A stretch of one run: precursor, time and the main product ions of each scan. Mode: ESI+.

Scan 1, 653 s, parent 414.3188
397.1164;9
396.0803;12
369.2041;10
355.1898;65
337.1261;23
271.1834;9
253.2328;12
235.1425;17
217.1366;27
211.1801;100
193.1491;33
144.9662;30
137.0589;19
123.1390;11
111.0542;12
109.0591;14
95.0362;11
85.0566;8

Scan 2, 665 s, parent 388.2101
311.2293;12
277.0167;9
213.8149;11
163.0741;45
157.0453;10
145.0497;23
128.9522;11
126.0213;100
121.1014;11
95.0640;8

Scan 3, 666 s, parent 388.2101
379.8530;7
378.7676;3
371.1107;14
370.1366;23
352.2407;3
345.9752;5
344.0215;4
343.0161;100
329.0020;5
328.1540;10
325.2723;15
296.0801;5
263.2512;8
245.0639;3
184.0977;4
163.0378;41
155.0148;4
126.0071;10

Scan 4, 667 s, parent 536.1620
503.1064;2
415.0342;39
359.0261;14
344.9744;22
341.0162;6
326.9625;2
299.0599;100
281.0495;45
239.0930;7
225.0411;3
223.0621;9
221.0829;9
167.0544;17
149.0439;43

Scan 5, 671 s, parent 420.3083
403.1966;85
402.2128;100
384.2058;14
377.1383;30
375.1934;20
363.1139;23
362.0635;17
361.1854;61
360.1700;17
357.2107;15
344.1505;14
321.1253;14
241.1399;36
199.2263;16
161.1413;25
149.1682;19
135.0604;28
107.0564;17

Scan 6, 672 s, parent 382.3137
365.1989;27
364.1292;74
352.2147;17
348.2950;9
340.6680;12
338.7276;36
337.2292;60
336.3989;10
323.0623;27
322.0142;22
319.3407;13
316.2412;10
311.0388;10
280.1651;12
264.1971;11
175.1025;58
117.9429;8
103.0302;100

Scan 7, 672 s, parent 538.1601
417.0319;27
361.0230;12
346.9716;22
345.9751;6
343.0125;6
301.0573;65
300.0603;23
299.0599;51
283.0467;28
282.0500;10
281.0491;25
221.0834;7
184.0722;100
169.0510;6
167.0546;20
151.0407;14
149.0441;46
104.1067;9

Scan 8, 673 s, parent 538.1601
530.6014;2
529.5341;5
521.1339;100
520.4844;31
505.0712;34
496.5508;2
494.7185;3
493.7334;3
480.2629;3
445.1530;5
283.0083;14
281.9771;7
281.0320;7
184.0564;11

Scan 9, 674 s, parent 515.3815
499.1730;10
498.3451;58
497.2683;31
493.4493;26
480.2945;9
471.7984;18
470.7861;23
457.3374;26
456.2313;99
448.9225;84
434.1967;10
433.0047;35
422.2805;100
361.2642;48
351.1376;12
287.1938;30
269.2536;9
183.9982;36

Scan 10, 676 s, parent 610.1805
418.9917;8
415.0346;9
400.9826;8
355.0677;100
344.9742;5
299.0597;22
285.0080;34
281.0490;10
239.0935;17
225.0414;4
221.0829;22
167.0543;6
149.0439;14

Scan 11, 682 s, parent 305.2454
288.1140;20
287.1182;50
269.1336;14
262.0303;10
260.9338;7
260.0382;5
259.1861;6
249.1954;14
246.2370;5
244.9717;38
236.2678;8
235.1334;100
221.1209;9
207.1717;9
177.1015;7
163.0677;9
137.0748;6
125.1056;5

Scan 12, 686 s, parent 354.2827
337.2131;27
336.2411;8
309.1936;2
296.0917;2
294.7949;2
291.3204;2
255.0972;12
175.0338;67
102.9992;100

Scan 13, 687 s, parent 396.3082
379.2557;100
378.2161;65
351.3314;21
338.1987;16
337.1402;64
336.0898;20
281.1711;13
267.1370;23
255.1452;23
253.0970;19
241.0211;37
235.1311;91
218.2057;17
217.2260;85
151.1250;20
149.1679;13
111.0457;27
85.0603;65

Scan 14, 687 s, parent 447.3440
389.2203;100
374.1970;9
361.0235;3
360.1815;3
346.1659;24
344.1869;5
311.2561;6
211.0359;3
155.0098;6
149.0222;7
136.9997;4

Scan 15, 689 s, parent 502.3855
493.8875;30
488.4905;19
485.1700;100
484.1103;39
458.8913;40
458.0961;27
457.3413;41
454.0550;21
443.3254;26
442.4654;52
439.2736;27
403.4418;16
362.1505;13
361.4188;67
285.1801;27
281.0592;49
239.1202;14
221.1115;15

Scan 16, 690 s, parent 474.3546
416.2377;23
415.2215;100
338.2856;20
269.0739;23
256.0461;19
223.1429;19
163.0140;33
157.9657;17
155.0104;41
136.9978;23
128.9526;34
90.9906;18
90.8932;18

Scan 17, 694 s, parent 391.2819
373.1700;14
349.0213;2
347.0535;3
331.1487;8
303.1508;2
279.8155;7
279.1109;100
261.0559;22
166.9615;16
148.9378;91
113.1224;32
71.0573;12

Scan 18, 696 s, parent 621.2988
604.3031;26
603.2449;59
598.9484;6
594.7842;4
591.0939;11
576.7635;20
575.0800;5
569.0293;7
561.0638;11
547.2739;4
514.2759;4
449.6989;5
437.0285;4
361.8323;10
361.2225;100
325.2245;4
287.2381;12
269.2215;28

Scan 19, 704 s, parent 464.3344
447.8617;9
447.1375;100
446.1978;39
423.2775;7
420.9571;7
420.3424;6
419.2885;34
409.0875;5
406.3542;5
404.9982;9
404.0043;8
401.2372;16
387.4429;5
343.2971;8
333.1071;9
303.1277;7
196.0723;6
171.1447;8

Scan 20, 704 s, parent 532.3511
532.3568;3
487.2943;19
431.2316;66
375.1698;100
319.1060;4
184.0720;9
100.1109;2

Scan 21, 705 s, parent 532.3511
515.4005;10
514.4238;6
497.2479;3
489.0157;2
488.0620;7
487.2452;100
472.1237;3
459.1834;2
431.2364;25

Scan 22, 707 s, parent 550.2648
541.8585;10
533.1517;47
532.4139;100
524.9672;12
519.3774;10
508.3325;9
506.7516;17
505.9469;22
505.1357;13
494.1908;55
490.2332;17
487.1670;18
469.0054;16
460.2639;11
446.2357;10
443.0511;18
365.2118;21
221.0310;10

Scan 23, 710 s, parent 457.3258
440.6581;8
440.0341;15
439.2264;94
429.3769;8
425.1730;35
421.3130;44
414.3779;7
413.0146;10
411.3043;38
400.1056;14
399.1966;100
397.1038;8
393.3842;25
303.2607;8
287.1663;29
247.1884;10
219.1092;9
187.1151;7

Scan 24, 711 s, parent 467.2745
467.2764;13
459.2968;26
450.1794;56
449.3499;100
444.8682;12
432.3242;30
423.7953;42
422.9713;14
422.2806;25
421.1358;24
411.1759;13
409.1578;13
408.2161;25
407.1316;95
378.7643;12
360.2597;14
149.0177;16
122.0662;16

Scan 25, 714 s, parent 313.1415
296.1827;16
295.2176;57
285.2512;7
281.2112;6
277.2728;8
271.1776;12
267.1606;4
257.2427;14
256.1768;4
255.1917;6
254.0654;7
253.1923;29
239.1705;26
225.2022;5
213.0452;5
205.1330;100
149.0793;25
91.0548;31

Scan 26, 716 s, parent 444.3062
429.0922;40
427.3115;62
426.2769;49
414.8582;10
413.7761;9
401.0550;16
399.1385;100
391.4677;12
385.0254;18
381.2961;12
363.3940;9
344.1375;9
319.3333;7
297.2385;7
263.1808;13
259.1111;9
247.2088;6
241.2964;9

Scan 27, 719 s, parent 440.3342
423.2648;100
422.4158;30
395.0592;14
381.2105;34
363.2268;35
293.1281;15
279.2552;14
261.2639;22
243.1183;38
237.2061;32
233.1794;13
219.1442;54
163.1014;12
149.1487;12
145.0350;53
137.1510;14
123.0955;19
121.0955;16

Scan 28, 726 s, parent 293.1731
276.1897;15
275.1278;38
265.1979;10
250.1112;42
247.1115;7
237.0299;98
236.1190;92
235.2045;8
233.1280;8
221.0828;100
219.0445;5
215.0719;5
210.2029;5
196.1746;4
178.0847;14
164.1015;15
138.1477;6
124.0630;9

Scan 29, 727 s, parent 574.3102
565.2021;15
557.3788;32
556.3761;48
539.4407;12
530.5680;16
529.5925;9
516.1830;6
514.3488;17
507.5239;100
493.1618;7
473.5659;7
440.0309;8
390.4653;5
389.3004;44
379.2696;8
352.2346;6
300.3629;7
252.0376;6

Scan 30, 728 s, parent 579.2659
579.2614;3
505.2174;10
487.2065;17
407.2530;3
385.2711;21
351.2151;8
269.0219;2
212.9989;4
195.0015;100
176.9906;6
131.0845;2
93.0694;2

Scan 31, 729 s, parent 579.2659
570.2863;9
562.3467;12
561.3159;42
560.6234;8
552.8554;8
549.5590;5
535.8761;5
534.9152;6
523.3369;31
512.2150;13
505.3412;11
488.5499;5
487.2408;88
425.2683;21
407.2859;46
385.3917;11
351.1530;11
194.9519;100

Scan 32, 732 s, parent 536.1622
503.1042;3
476.0864;8
415.0345;35
359.0261;15
355.0662;2
344.9744;22
341.0160;6
299.0601;100
281.0496;47
239.0933;7
225.0420;3
223.0623;8
221.0829;8
184.0721;7
172.0957;7
167.0545;16
149.0440;41
112.0753;11

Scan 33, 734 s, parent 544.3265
526.3184;2
186.0764;23
185.0758;35
184.0722;100
104.1065;2

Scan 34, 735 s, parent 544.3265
527.1554;5
526.2502;100
524.3532;3
500.9785;3
478.7631;3
477.9968;21
472.9312;2
444.0556;4
207.9390;3
185.9339;20
184.9451;32
183.9527;84

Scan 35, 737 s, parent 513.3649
505.0367;11
497.2111;8
496.3060;100
495.3618;37
493.5590;17
491.0821;9
486.9697;13
470.1312;17
469.1857;26
468.3641;26
457.0330;12
455.3301;42
451.0440;9
450.3829;11
432.3810;8
430.9774;8
359.1768;8
334.9460;8

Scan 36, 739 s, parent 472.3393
455.2826;100
454.3428;13
445.9068;3
437.0668;4
429.1136;10
427.3137;17
423.3150;3
415.0568;4
413.3210;3
412.4373;5
409.2058;6
399.3310;6
398.3871;4
337.2592;19
319.2349;5
263.2183;5
230.0714;3
193.0477;3

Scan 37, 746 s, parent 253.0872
236.2150;38
235.1422;100
221.1825;4
211.0274;26
210.1917;2
207.2281;6
197.0902;6
196.1062;67
195.1414;13
194.1476;6
193.1043;2
178.1607;10
154.0720;3
152.1892;2
139.0151;3
138.0890;27
109.0868;3
95.0730;3

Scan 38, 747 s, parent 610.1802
505.1986;4
418.9921;8
415.0341;9
400.9816;7
355.0675;100
344.9742;6
299.0599;23
285.0080;33
281.0491;11
239.0930;17
225.0420;2
221.0827;23
167.0546;5
149.0440;13

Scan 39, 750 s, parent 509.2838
493.7491;2
491.1822;21
473.3444;22
465.8775;3
451.2417;2
417.2693;9
337.2155;100

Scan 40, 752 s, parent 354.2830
337.2544;29
336.4037;13
309.1175;3
299.2712;4
266.9059;2
255.0790;12
199.0211;5
175.0515;74
103.0313;100

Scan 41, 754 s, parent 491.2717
435.7929;4
432.2171;19
426.2365;3
396.1798;4
314.2146;3
286.2440;72
285.2413;18
259.7191;3
184.0722;7
171.1044;4
167.0403;4
155.0090;8
147.9843;12
146.9807;100
139.9230;3
128.9514;6

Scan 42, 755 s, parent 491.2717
474.1954;12
473.2801;29
448.0481;3
447.0337;4
446.2553;4
440.0371;3
433.2242;5
432.2602;100
431.2192;23
428.4442;3
417.4519;2
404.1104;3
391.4260;6
364.9349;3
337.1837;12
305.9501;2
185.1291;3
184.0894;8

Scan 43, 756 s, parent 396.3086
379.2283;100
378.1738;67
352.0197;11
351.1934;67
339.2366;11
337.9655;11
337.0778;40
333.1564;29
281.0963;16
267.1020;12
241.1435;9
239.1312;13
235.1411;24
217.1667;48
193.0897;16
182.9173;9
151.0661;12
85.0524;15

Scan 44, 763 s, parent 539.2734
530.8087;5
528.5356;5
522.1395;100
521.0853;66
508.9747;7
508.0992;5
506.1214;28
502.0638;6
495.0812;10
494.3744;4
481.2747;24
479.2926;7
385.3363;52
311.3106;22
293.2050;9
284.0404;12
283.0890;8
269.2540;5

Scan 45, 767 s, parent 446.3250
430.9905;10
429.9789;100
428.2431;23
402.9914;10
401.1218;13
387.2221;25
201.1031;23
183.1794;15
175.0845;11
163.0833;10
157.0129;13
149.1043;11
147.0037;15
135.0808;11
133.1005;18
121.0197;10
119.1101;8
107.0900;9

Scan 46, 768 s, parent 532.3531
532.3515;4
487.2934;26
431.2314;77
375.1695;100
319.1064;4
184.0724;3

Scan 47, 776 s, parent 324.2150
306.9209;4
306.1300;14
288.7399;3
283.0742;7
282.2293;5
279.9612;6
279.0663;100
267.0836;3
265.2467;5
264.2143;12
134.1593;3

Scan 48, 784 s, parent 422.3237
405.1003;15
404.1935;31
378.9985;10
378.1104;9
377.3124;26
363.2628;100
362.0349;9
321.1583;9
307.2368;31
293.0899;22
279.1521;19
243.2099;12
179.1477;11
175.2246;8
159.1257;8
137.1706;9
123.0819;24
109.1081;19

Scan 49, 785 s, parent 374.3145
374.3148;100
315.2413;12
314.2389;6
313.2348;1
213.2111;1
212.2074;2
211.2038;1
144.1005;1

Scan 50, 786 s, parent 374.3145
357.3100;4
356.2403;6
329.2155;5
319.0465;34
316.2628;4
315.2160;100
314.1998;47
313.2398;6
311.2292;3
213.1626;4
212.1617;6
211.2054;7
86.0918;4
85.0269;9

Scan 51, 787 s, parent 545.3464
538.0629;100
529.3961;88
528.3368;94
511.2205;26
503.3164;34
502.5900;20
487.3031;28
486.2490;36
485.3187;17
474.9460;22
472.2809;35
471.3235;17
455.2270;23
446.4492;24
421.4110;19
417.2697;46
405.3053;23
361.3619;84

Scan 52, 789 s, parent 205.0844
188.1877;8
187.1358;29
177.0031;3
163.9706;2
162.9918;16
162.1441;7
158.1861;3
149.1054;10
146.0854;5
145.0368;100
143.1765;3
135.1260;6
133.1261;4

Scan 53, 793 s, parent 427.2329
410.2927;3
409.0493;14
383.0658;3
382.4103;5
375.1498;2
368.3798;2
367.1993;5
365.7873;2
353.1619;2
339.3095;2
287.1270;25
286.2398;4
269.0914;100
141.1386;2
128.9563;16
111.0573;3

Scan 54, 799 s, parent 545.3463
528.4437;20
527.3098;100
525.3301;13
514.1147;10
501.4418;10
500.4937;7
492.7271;8
489.1725;10
487.1121;12
486.1022;8
485.2442;7
472.1903;15
471.1425;24
459.3409;9
444.8181;9
186.0762;8
185.0167;10
184.2120;12

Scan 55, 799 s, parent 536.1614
503.1044;3
415.0344;38
359.0260;16
355.0693;2
344.9743;23
341.0164;6
326.9636;3
299.0597;100
281.0493;49
239.0929;7
225.0411;4
223.0624;9
221.0828;9
184.0723;4
167.0543;17
149.0439;42
133.0855;2

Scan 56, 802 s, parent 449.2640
431.2620;38
393.2604;3
391.2678;15
314.2197;8
313.2361;100
289.1947;4
239.2310;3
211.0725;3
193.0006;5
155.0057;9
137.0009;2

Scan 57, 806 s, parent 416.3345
416.3301;100
401.0978;3
399.2299;4
398.2377;6
371.3226;5
358.1885;9
357.2488;58
356.4058;4
340.2646;7
339.2836;40
283.2274;5
269.2099;4
255.1603;11
241.1129;4
237.1976;20
219.1781;8
145.0006;27
103.1154;3

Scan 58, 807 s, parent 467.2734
462.8574;3
450.2943;25
345.9384;4
246.2569;2
232.1783;3
188.1720;3
184.0721;100
178.9137;2
135.8321;2
104.1065;38

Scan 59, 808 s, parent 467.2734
451.1046;2
450.2559;100
183.9783;23
104.0143;11

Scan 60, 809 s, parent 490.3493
473.2890;56
472.2819;21
446.9802;5
446.0547;4
434.2858;12
432.2722;5
431.2080;100
430.1815;5
429.3269;14
427.2340;5
390.2686;6
389.1717;3
213.1183;5
201.1464;4
187.1871;5
173.1124;4
145.0285;4
104.0487;24

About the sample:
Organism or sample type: Mus musculus
Strain: C57BL/6J
Method: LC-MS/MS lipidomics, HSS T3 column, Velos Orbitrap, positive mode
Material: lung
Study: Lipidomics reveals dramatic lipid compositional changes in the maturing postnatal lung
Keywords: lipidomics, metabolomics, lung, development, proteomics
